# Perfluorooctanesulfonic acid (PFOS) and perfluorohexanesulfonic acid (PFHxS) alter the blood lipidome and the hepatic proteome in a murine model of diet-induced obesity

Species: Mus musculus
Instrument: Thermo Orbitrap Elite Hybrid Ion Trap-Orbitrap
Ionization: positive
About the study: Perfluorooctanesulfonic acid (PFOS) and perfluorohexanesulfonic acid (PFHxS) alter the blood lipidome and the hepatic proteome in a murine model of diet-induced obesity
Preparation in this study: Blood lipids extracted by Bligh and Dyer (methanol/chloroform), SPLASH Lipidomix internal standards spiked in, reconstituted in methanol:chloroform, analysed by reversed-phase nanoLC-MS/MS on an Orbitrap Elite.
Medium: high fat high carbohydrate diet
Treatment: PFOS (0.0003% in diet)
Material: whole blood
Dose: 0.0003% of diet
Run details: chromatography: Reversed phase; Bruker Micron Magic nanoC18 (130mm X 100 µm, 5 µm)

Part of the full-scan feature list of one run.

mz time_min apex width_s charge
389.142 18.19 1.6e3 72 -
1234.729 18.19 6.5e2 29 -
424.897 18.24 1.2e3 10 -
590.945 18.24 7.7e2 12 -
1183.732 18.24 7.0e2 124 -
962.779 18.24 6.7e2 62 -
719.929 18.26 7.6e2 75 -
403.158 18.31 1.4e3 35 -
512.874 18.31 7.4e2 38 -
356.073 18.33 3.5e3 16 -
433.205 18.33 1.8e3 13 -
411.199 18.33 7.5e2 41 -
381.116 18.36 9.4e2 35 -
411.223 18.36 8.7e2 9 -
358.070 18.36 7.6e2 13 -
614.179 18.36 6.6e2 20 -
711.822 18.36 6.2e2 54 -
597.154 18.38 7.6e2 12 -
377.142 18.43 6.2e2 39 -
906.798 18.43 6.0e2 16 -
447.346 18.45 6.9e2 19 -
434.882 18.50 2.2e3 38 -
409.183 18.50 8.6e2 22 -
397.183 18.50 6.7e2 91 -
411.094 18.50 6.1e2 16 -
371.228 18.53 5.0e3 15 1
388.254 18.53 3.2e3 16 1
381.189 18.53 6.3e2 39 -
1098.754 18.53 6.2e2 43 -
492.052 18.53 6.1e2 33 -
393.209 18.55 6.6e3 10 1
361.147 18.55 1.0e3 31 -
617.809 18.55 6.4e2 48 -
651.790 18.55 6.1e2 73 -
1087.754 18.55 6.0e2 19 -
432.885 18.57 5.1e3 41 -
453.231 18.57 9.6e2 16 -
448.275 18.62 7.6e2 16 -
833.825 18.75 9.0e2 57 -
817.213 18.75 6.3e2 13 -
